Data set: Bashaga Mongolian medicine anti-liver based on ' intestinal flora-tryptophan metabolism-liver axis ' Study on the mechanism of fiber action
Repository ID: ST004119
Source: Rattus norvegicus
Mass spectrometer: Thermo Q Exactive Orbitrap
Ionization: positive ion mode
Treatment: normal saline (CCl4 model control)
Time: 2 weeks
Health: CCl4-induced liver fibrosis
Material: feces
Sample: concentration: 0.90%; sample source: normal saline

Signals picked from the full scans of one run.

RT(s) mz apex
371 525.308 2.5e5
371 635.362 1.7e5
373 286.311 1.3e6
373 297.243 8.8e5
373 440.325 1.4e5
373 528.374 1.3e5
375 437.342 1.6e6
375 405.311 1.0e6
375 483.345 1.0e6
375 424.342 9.5e5
375 235.133 9.4e5
375 445.304 8.5e5
375 407.331 8.2e5
375 774.412 7.8e5
375 461.363 7.8e5
375 547.272 7.7e5
375 612.323 6.7e5
375 367.300 6.3e5
375 281.295 5.4e5
375 779.367 4.7e5
375 445.278 3.6e5
375 257.115 3.4e5
375 617.278 2.8e5
375 221.154 2.7e5
375 700.411 2.6e5
375 225.149 2.6e5
375 399.290 2.3e5
375 515.276 2.0e5
375 411.326 1.8e5
375 231.175 1.5e5
375 719.447 1.3e5
375 268.300 1.3e5
375 515.335 1.2e5
375 230.140 1.2e5
378 251.164 3.8e5
378 173.133 2.2e5
378 130.154 1.9e5
378 862.500 1.7e5
378 445.241 1.6e5
380 177.164 9.6e5
380 413.342 6.4e5
380 105.034 6.4e5
380 494.324 4.5e5
380 247.170 4.5e5
380 233.154 4.2e5
380 187.148 3.1e5
380 377.320 2.8e5
380 395.331 2.7e5
380 367.246 2.3e5
380 327.253 2.0e5
380 219.138 2.0e5
380 429.300 1.7e5
380 181.065 1.5e5
380 207.138 1.4e5
380 485.326 1.3e5
382 473.326 8.2e5
382 300.290 4.9e5
382 468.260 3.7e5
382 112.967 3.0e5
382 401.342 2.9e5
382 463.342 2.5e5
382 311.698 2.4e5
382 320.685 1.8e5
384 385.343 9.4e5
384 358.332 4.4e5
384 514.317 3.5e5
384 356.353 3.4e5
384 249.185 2.8e5
384 193.007 1.3e5
384 186.957 1.3e5
384 157.994 1.1e5
386 328.321 5.3e5
386 631.359 4.3e5
386 344.280 3.2e5
386 586.359 2.2e5
386 201.235 2.0e5
386 139.112 1.0e5
388 337.274 2.6e5
388 200.251 1.4e5
388 155.987 1.0e5
391 326.378 1.8e6
391 462.259 1.1e6
391 422.266 9.5e5
391 251.128 9.0e5
391 299.258 6.8e5
391 268.115 5.6e5
391 260.129 3.7e5
391 131.974 2.3e5
391 265.180 2.2e5
391 674.468 2.2e5
391 130.154 2.0e5
391 289.628 1.2e5
391 537.223 1.1e5
391 211.004 1.0e5
393 409.347 1.3e6
393 445.368 6.0e5
393 277.180 5.8e5
393 325.237 3.6e5
393 437.193 3.6e5
393 233.190 1.8e5
393 163.039 1.3e5
393 179.986 1.1e5
395 353.269 1.3e6
395 393.261 6.6e5
395 219.174 5.2e5
395 455.316 4.5e5
395 427.208 3.5e5
395 300.326 3.0e5
395 261.222 1.9e5
395 335.258 1.3e5
395 291.232 1.2e5
397 421.347 1.9e6
397 400.342 8.2e5
397 309.206 4.2e5
397 337.237 3.2e5
397 381.315 2.7e5
397 207.175 2.4e5
397 758.452 1.6e5
397 205.159 1.4e5
397 243.002 1.2e5
399 415.188 6.6e5
399 544.341 5.3e5
399 591.335 3.9e5
399 431.316 2.5e5
399 656.349 2.3e5
399 130.164 1.9e5
399 451.321 1.8e5
399 131.156 1.2e5
399 307.227 1.2e5
401 582.343 1.5e6
401 423.326 1.3e6
401 170.097 8.3e5
401 459.347 7.5e5
401 177.164 5.4e5
401 688.447 4.5e5
401 316.321 4.2e5
401 453.336 4.0e5
401 395.331 3.9e5
401 302.186 2.3e5
401 323.128 1.9e5
404 531.273 1.9e6
404 321.258 1.2e6
404 215.180 1.2e6
404 243.211 1.1e6
404 488.246 1.1e6
404 490.246 8.9e5
404 195.138 7.9e5
404 189.164 7.8e5
404 221.154 6.6e5
404 175.148 6.2e5
404 229.195 6.2e5
404 411.358 6.0e5
404 135.117 6.0e5
404 247.169 5.7e5
404 203.180 5.5e5
404 275.201 5.3e5
404 207.138 5.1e5
404 133.101 4.9e5
404 415.321 4.8e5
404 201.164 4.6e5
404 502.293 4.2e5
404 161.133 4.2e5
404 149.133 4.0e5
404 147.117 4.0e5
404 291.196 3.9e5
404 181.122 3.9e5
404 261.185 3.7e5
404 248.149 3.1e5
404 665.460 2.7e5
404 514.317 2.7e5
404 301.216 2.6e5
404 163.148 2.6e5
404 119.086 2.6e5
404 263.201 2.4e5
404 193.123 2.3e5
404 121.102 2.3e5
404 187.148 2.1e5
404 107.086 1.9e5
404 273.185 1.8e5
404 105.070 1.5e5
404 169.122 1.4e5
404 163.112 1.3e5
404 100.012 1.2e5
404 477.320 1.0e5
406 146.060 1.9e6
406 192.066 1.3e6
406 564.332 7.7e5
406 599.369 5.7e5
406 832.453 4.8e5
406 511.304 4.4e5
406 339.289 3.7e5
406 546.323 2.9e5
406 174.055 2.3e5
406 837.409 2.2e5
406 177.128 2.2e5
406 167.107 2.0e5
406 405.315 1.4e5
406 229.159 1.3e5
406 175.112 1.1e5
406 233.154 1.1e5
